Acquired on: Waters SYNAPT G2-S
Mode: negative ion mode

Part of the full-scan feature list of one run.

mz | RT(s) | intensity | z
452.922 | 434 | 6.5e2 | -
232.924 | 434 | 4.5e2 | -
516.304 | 434 | 4.4e2 | -
521.313 | 434 | 4.3e2 | -
273.077 | 435 | 2.5e3 | -
227.129 | 435 | 2.0e3 | -
349.201 | 435 | 1.9e3 | -
1104.482 | 435 | 1.7e3 | -
569.271 | 435 | 1.7e3 | 1
541.239 | 435 | 1.5e3 | -
457.225 | 435 | 1.5e3 | -
315.087 | 435 | 1.2e3 | -
295.117 | 435 | 8.2e2 | -
477.282 | 435 | 8.1e2 | -
553.281 | 435 | 6.7e2 | -
342.044 | 435 | 6.0e2 | -
417.188 | 435 | 5.3e2 | -
583.290 | 435 | 5.3e2 | -
361.166 | 435 | 5.0e2 | -
620.246 | 435 | 4.7e2 | -
174.956 | 436 | 4.2e3 | -
329.066 | 436 | 3.6e3 | -
112.986 | 436 | 3.6e3 | -
517.283 | 436 | 3.0e3 | 1
501.321 | 436 | 2.5e3 | 1
316.947 | 436 | 1.7e3 | -
329.233 | 436 | 1.6e3 | -
371.243 | 436 | 1.5e3 | -
297.040 | 436 | 1.3e3 | -
563.265 | 436 | 8.5e2 | -
135.046 | 436 | 7.6e2 | -
379.248 | 436 | 5.8e2 | -
744.554 | 436 | 5.1e2 | -
856.512 | 436 | 4.7e2 | -
394.197 | 436 | 4.4e2 | -
293.138 | 436 | 4.2e2 | -
297.116 | 437 | 3.4e3 | -
505.352 | 437 | 1.5e3 | -
242.943 | 437 | 1.3e3 | -
557.305 | 437 | 1.0e3 | -
285.040 | 437 | 8.9e2 | -
501.206 | 437 | 7.6e2 | -
310.931 | 437 | 7.4e2 | -
549.302 | 437 | 6.4e2 | -
585.270 | 437 | 6.1e2 | -
299.056 | 438 | 2.3e3 | -
557.275 | 438 | 7.0e2 | -
393.228 | 438 | 6.8e2 | -
154.947 | 438 | 6.0e2 | -
357.141 | 438 | 5.9e2 | -
572.289 | 438 | 4.3e2 | -
197.119 | 439 | 2.1e3 | -
397.166 | 439 | 1.9e3 | -
384.935 | 439 | 9.6e2 | -
493.223 | 439 | 9.4e2 | -
513.287 | 439 | 6.8e2 | -
379.124 | 439 | 5.6e2 | -
419.206 | 439 | 5.2e2 | -
261.113 | 439 | 4.7e2 | -
375.184 | 441 | 4.0e3 | 1
393.264 | 441 | 3.3e3 | -
327.217 | 441 | 3.2e3 | 1
503.188 | 441 | 3.1e3 | -
496.273 | 441 | 2.3e3 | -
535.334 | 441 | 1.5e3 | -
435.197 | 441 | 1.4e3 | -
461.252 | 441 | 1.4e3 | -
473.327 | 441 | 9.6e2 | -
405.189 | 441 | 7.8e2 | -
285.077 | 441 | 5.1e2 | -
501.251 | 442 | 3.8e3 | -
539.320 | 442 | 1.8e3 | -
543.298 | 442 | 1.2e3 | -
355.118 | 442 | 1.1e3 | -
490.242 | 442 | 9.4e2 | -
171.103 | 442 | 9.1e2 | -
373.259 | 442 | 8.7e2 | -
378.918 | 442 | 8.0e2 | -
523.363 | 442 | 4.6e2 | -
520.908 | 442 | 4.6e2 | -
248.960 | 443 | 2.5e3 | -
653.290 | 443 | 1.4e3 | 1
602.293 | 443 | 1.0e3 | -
209.118 | 443 | 9.8e2 | -
315.051 | 443 | 8.8e2 | -
239.090 | 443 | 8.7e2 | -
525.137 | 443 | 5.6e2 | -
555.293 | 444 | 4.1e3 | 1
529.246 | 444 | 1.7e3 | -
141.092 | 444 | 5.7e2 | -
253.123 | 445 | 3.6e3 | -
357.136 | 445 | 2.6e3 | 1
244.155 | 445 | 1.5e3 | -
473.289 | 445 | 1.5e3 | 1
353.232 | 445 | 1.5e3 | -
634.261 | 445 | 1.4e3 | -
588.314 | 445 | 1.1e3 | -
505.316 | 445 | 1.0e3 | -
702.250 | 445 | 8.0e2 | -
471.258 | 445 | 6.4e2 | -
540.326 | 445 | 5.3e2 | -
559.248 | 446 | 3.5e3 | -
369.228 | 446 | 2.1e3 | 1
477.282 | 446 | 1.5e3 | -
433.220 | 446 | 1.2e3 | -
695.222 | 446 | 1.1e3 | -
195.101 | 446 | 8.7e2 | -
525.252 | 446 | 7.9e2 | -
554.312 | 446 | 7.5e2 | -
553.233 | 446 | 6.4e2 | -
535.320 | 446 | 5.6e2 | -
399.235 | 447 | 3.1e3 | -
283.024 | 447 | 3.0e3 | -
403.269 | 447 | 2.3e3 | -
627.234 | 447 | 1.6e3 | -
315.134 | 447 | 1.0e3 | -
249.110 | 447 | 9.6e2 | -
312.132 | 447 | 5.9e2 | -
399.185 | 447 | 4.9e2 | -
283.155 | 447 | 4.4e2 | -
457.331 | 448 | 3.2e3 | -
545.274 | 448 | 1.9e3 | -
685.360 | 448 | 1.7e3 | -
614.206 | 448 | 1.3e3 | 1
487.268 | 448 | 9.2e2 | -
395.241 | 448 | 8.0e2 | -
494.258 | 448 | 6.0e2 | -
411.148 | 448 | 5.4e2 | -
488.276 | 448 | 4.9e2 | -
611.240 | 449 | 3.8e3 | 1
533.309 | 449 | 3.5e3 | 1
397.259 | 449 | 3.2e3 | -
313.119 | 449 | 2.6e3 | -
837.545 | 449 | 2.5e3 | -
541.238 | 449 | 2.5e3 | -
491.209 | 449 | 1.9e3 | -
609.225 | 449 | 1.4e3 | -
353.112 | 449 | 1.2e3 | -
293.139 | 449 | 9.6e2 | -
78.959 | 449 | 8.5e2 | -
467.232 | 449 | 6.8e2 | -
533.227 | 449 | 5.7e2 | -
361.163 | 449 | 5.0e2 | -
455.279 | 450 | 3.6e3 | -
257.082 | 450 | 3.5e3 | -
567.260 | 450 | 1.9e3 | -
583.288 | 450 | 1.4e3 | -
547.274 | 450 | 1.0e3 | -
605.228 | 450 | 5.7e2 | -
291.163 | 450 | 5.1e2 | -
433.183 | 450 | 4.6e2 | -
364.185 | 450 | 4.5e2 | -
713.175 | 450 | 4.4e2 | -
553.278 | 452 | 2.2e3 | 1
387.147 | 452 | 2.1e3 | -
227.128 | 452 | 1.2e3 | -
183.139 | 452 | 1.1e3 | -
288.619 | 452 | 1.1e3 | -
556.330 | 452 | 5.4e2 | -
461.178 | 452 | 4.5e2 | -
463.305 | 452 | 4.2e2 | -
285.077 | 453 | 2.5e3 | -
567.293 | 453 | 2.3e3 | 1
804.575 | 453 | 8.8e2 | 1
607.311 | 453 | 7.0e2 | -
267.121 | 453 | 6.2e2 | -
704.239 | 453 | 5.5e2 | -
477.168 | 453 | 5.5e2 | -
459.165 | 453 | 5.4e2 | -
363.217 | 454 | 1.7e3 | -
553.336 | 454 | 1.6e3 | 1
593.267 | 454 | 8.3e2 | -
265.144 | 454 | 7.7e2 | -
391.173 | 454 | 7.5e2 | -
221.118 | 454 | 7.0e2 | -
636.252 | 454 | 6.0e2 | -
808.511 | 454 | 4.9e2 | -
660.252 | 454 | 4.7e2 | -
547.255 | 454 | 4.4e2 | -
457.295 | 455 | 2.2e3 | 1
705.282 | 455 | 1.6e3 | -
565.243 | 455 | 7.5e2 | -
345.170 | 455 | 5.5e2 | -
421.168 | 455 | 5.4e2 | -
459.309 | 455 | 4.6e2 | -
559.295 | 455 | 4.3e2 | -
397.220 | 456 | 3.6e3 | -
637.294 | 456 | 3.2e3 | 1
586.298 | 456 | 2.2e3 | -
557.308 | 456 | 2.0e3 | -
355.247 | 456 | 1.9e3 | -
623.280 | 456 | 1.8e3 | 1
613.334 | 456 | 1.7e3 | -
559.282 | 456 | 1.0e3 | -
312.623 | 456 | 5.2e2 | -
931.589 | 457 | 2.9e3 | -
425.304 | 457 | 1.6e3 | -
605.224 | 457 | 1.6e3 | 1
601.370 | 457 | 1.4e3 | -
497.255 | 457 | 9.9e2 | -
